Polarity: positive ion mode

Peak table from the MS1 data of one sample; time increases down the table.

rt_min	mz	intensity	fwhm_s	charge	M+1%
15.65	602.578	4.7e1	7	-	-
15.65	662.674	4.7e1	10	-	-
15.65	496.495	4.6e1	12	-	-
15.65	658.631	4.5e1	7	-	-
15.65	690.698	3.5e1	7	-	-
15.65	537.523	3.2e1	10	-	-
15.65	284.926	3.2e1	5	-	-
15.65	484.402	2.3e1	5	-	-
15.65	601.559	2.2e1	6	-	-
15.65	495.478	1.6e1	3	-	-
15.65	102.089	1.5e1	5	-	-
15.65	456.463	1.4e1	5	-	-
15.65	158.974	8.1e0	5	-	-
15.66	620.617	6.2e1	4	-	-
15.66	565.555	4.8e1	7	-	-
15.66	186.987	4.5e1	5	-	-
15.66	563.556	3.4e1	5	-	-
15.66	532.490	2.8e1	4	-	-
15.67	568.588	6.3e1	22	-	-
15.67	223.997	3.7e1	4	-	-
15.67	706.713	2.7e1	3	-	-
15.67	689.686	2.4e1	5	-	-
15.67	666.701	2.3e1	4	-	-
15.67	544.501	2.0e1	5	-	-
15.67	480.462	1.9e1	5	-	-
15.67	708.523	9.9e0	4	-	-
15.68	542.570	2.7e1	12	-	-
15.68	484.496	2.5e1	5	-	-
15.68	705.715	1.6e1	5	-	-
15.69	602.567	4.8e1	13	-	-
15.69	593.605	4.4e1	10	-	-
15.69	494.475	3.8e1	6	-	-
15.69	508.486	3.7e1	6	-	-
15.69	575.543	2.6e1	3	-	-
15.69	651.677	2.5e1	7	-	-
15.69	556.592	2.5e1	6	-	-
15.69	468.459	2.4e1	3	-	-
15.69	137.967	1.0e1	5	-	-
15.69	145.959	3.7e1	9	-	-
15.69	631.613	3.3e1	5	-	-
15.69	649.662	2.7e1	5	-	-
15.69	495.487	1.7e1	3	-	-
15.70	526.537	4.8e1	3	-	-
15.70	674.673	4.1e1	8	-	-
15.70	558.512	2.7e1	8	-	-
15.70	561.521	2.6e1	8	-	-
15.70	728.718	1.6e1	6	-	-
15.70	483.477	1.5e1	4	-	-
15.70	627.572	1.5e1	6	-	-
15.71	582.609	5.6e1	5	-	-
15.71	574.542	5.1e1	11	-	-
15.71	565.574	3.3e1	4	-	-
15.71	284.915	2.7e1	4	-	-
15.71	507.288	2.7e1	4	-	-
15.71	659.649	2.5e1	4	-	-
15.71	651.659	2.5e1	5	-	-
15.71	523.513	2.4e1	10	-	-
15.71	103.962	2.3e1	10	-	-
15.71	597.627	2.2e1	7	-	-
15.71	391.294	1.2e1	5	-	-
15.72	614.571	4.4e1	11	-	-
15.72	617.596	3.9e1	5	-	-
15.72	581.601	3.6e1	6	-	-
15.72	589.557	3.2e1	5	-	-
15.72	718.736	2.5e1	6	-	-
15.72	470.477	2.0e1	4	-	-
15.72	504.461	1.9e1	5	-	-
15.72	136.023	1.1e1	4	-	-
15.73	634.636	5.7e1	4	-	-
15.73	539.548	4.1e1	10	-	-
15.73	603.573	3.9e1	9	-	-
15.73	715.206	2.3e1	8	-	-
15.73	125.976	1.0e1	5	-	-
15.74	510.515	4.5e1	6	-	-
15.74	508.498	4.4e1	9	-	-
15.74	628.598	3.5e1	7	-	-
15.74	535.514	2.6e1	10	-	-
15.75	540.553	5.8e1	6	-	-
15.75	610.625	5.1e1	5	-	-
15.75	534.510	4.4e1	7	-	-
15.75	674.661	4.3e1	5	-	-
15.75	700.684	3.2e1	4	-	-
15.75	223.997	2.7e1	4	-	-
15.75	657.619	2.3e1	6	-	-
15.75	384.359	6.0e1	6	-	-
15.75	588.559	5.3e1	24	-	-
15.75	245.885	4.3e1	6	-	-
15.75	633.613	3.1e1	4	-	-
15.75	589.576	2.7e1	2	-	-
15.75	709.739	8.1e0	6	-	-
15.76	615.573	2.9e1	5	-	-
15.76	575.547	2.7e1	5	-	-
15.76	629.599	1.9e1	3	-	-
15.76	399.319	1.4e1	4	-	-
15.77	582.600	6.2e1	2	-	-
15.77	591.569	4.4e1	4	-	-
15.77	546.510	4.1e1	10	-	-
15.77	507.279	3.2e1	5	-	-
15.77	677.678	2.8e1	6	-	-
15.77	673.658	2.4e1	6	-	-
15.77	682.639	2.4e1	5	-	-
15.77	114.018	1.6e1	10	-	-
15.78	520.497	4.3e1	12	-	-
15.78	537.529	4.3e1	5	-	-
15.78	496.499	4.1e1	6	-	-
15.78	145.962	3.5e1	5	-	-
15.78	658.632	3.4e1	3	-	-
15.78	547.512	2.9e1	5	-	-
15.78	641.573	2.2e1	4	-	-
15.79	640.578	2.7e1	5	-	-
15.79	583.618	2.2e1	3	-	-
15.79	685.642	1.9e1	6	-	-
15.79	731.747	1.4e1	3	-	-
15.79	170.101	1.1e1	10	-	-
15.80	146.984	4.1e1	8	-	-
15.80	661.645	3.9e1	3	-	-
15.80	691.691	2.2e1	7	-	-
15.80	500.529	1.7e1	10	-	-
15.80	717.692	1.5e1	5	-	-
15.81	524.533	6.2e1	5	-	-
15.81	624.648	6.1e1	17	-	-
15.81	651.654	2.8e1	4	-	-
15.81	629.587	2.3e1	2	-	-
15.81	528.560	2.1e1	3	-	-
15.81	401.288	2.0e1	3	-	-
15.81	466.438	1.8e1	4	-	-
15.81	136.029	1.7e1	5	-	-
15.81	648.656	5.9e1	8	-	-
15.81	182.967	4.5e1	13	-	-
15.81	567.588	3.7e1	6	-	-
15.81	628.579	3.4e1	6	-	-
15.81	587.538	3.2e1	9	-	-
15.81	668.633	2.4e1	5	-	-
15.81	396.238	2.1e1	6	-	-
15.82	662.663	6.2e1	7	-	-
15.82	650.669	5.4e1	14	-	-
15.82	692.718	4.3e1	8	-	-
15.82	186.986	3.5e1	8	-	-
15.82	541.573	3.0e1	6	-	-
15.82	704.709	2.8e1	6	-	-
15.82	482.475	2.8e1	12	-	-
15.82	533.502	2.4e1	7	-	-
15.82	492.466	2.2e1	14	-	-
15.82	413.277	1.8e1	4	-	-
15.82	531.501	1.1e1	4	-	-
15.83	562.546	6.2e1	3	-	-
15.83	619.603	4.8e1	14	-	-
15.83	512.527	4.3e1	6	-	-
15.83	570.598	3.1e1	6	-	-
15.83	671.636	2.9e1	4	-	-
15.83	927.257	2.3e1	5	-	-
15.83	707.719	1.8e1	4	-	-
15.83	609.408	1.2e1	4	-	-
15.84	610.644	5.2e1	9	-	-
15.84	498.518	3.6e1	6	-	-
15.84	509.507	2.6e1	8	-	-
15.84	519.466	1.7e1	5	-	-
15.85	607.606	4.8e1	21	-	-
15.85	537.532	4.6e1	8	-	-
15.85	672.647	3.5e1	5	-	-
15.85	597.613	3.0e1	3	-	-
15.86	652.669	5.4e1	5	-	-
15.86	555.583	3.4e1	5	-	-
15.86	563.543	3.2e1	4	-	-
15.86	223.997	3.2e1	7	-	-
15.86	525.533	2.8e1	4	-	-
15.86	165.999	1.9e1	5	-	-
15.86	453.799	1.8e1	3	-	-
15.86	101.508	1.5e1	5	-	-
15.86	171.155	1.1e1	3	-	-
15.86	660.648	5.2e1	8	-	-
15.86	605.593	3.9e1	4	-	-
15.86	631.600	3.6e1	5	-	-
15.86	535.506	3.1e1	14	-	-
15.86	598.637	3.0e1	5	-	-
15.86	601.556	2.8e1	4	-	-
15.86	712.687	1.8e1	5	-	-
15.86	493.461	1.8e1	5	-	-
15.86	556.467	1.6e1	4	-	-
15.87	658.632	5.0e1	14	-	-
15.87	642.607	3.8e1	4	-	-
15.87	690.704	3.5e1	6	-	-
15.87	651.665	3.0e1	4	-	-
15.87	505.269	2.6e1	4	-	-
15.87	487.369	1.3e1	5	-	-
15.88	522.520	4.9e1	6	-	-
15.88	678.692	4.5e1	4	1	61
15.88	595.607	4.3e1	19	-	-
15.88	637.642	3.9e1	5	-	-
15.88	666.692	3.7e1	5	-	-
15.88	649.656	3.3e1	6	-	-
15.88	629.600	2.7e1	3	-	-
15.88	509.485	2.6e1	6	-	-
15.88	698.657	2.4e1	4	-	-
15.89	621.621	5.5e1	16	-	-
15.89	560.523	4.0e1	7	-	-
15.89	146.986	3.5e1	7	-	-
15.89	103.958	2.2e1	4	-	-
15.89	478.458	1.8e1	4	-	-
15.89	454.460	1.2e1	5	-	-
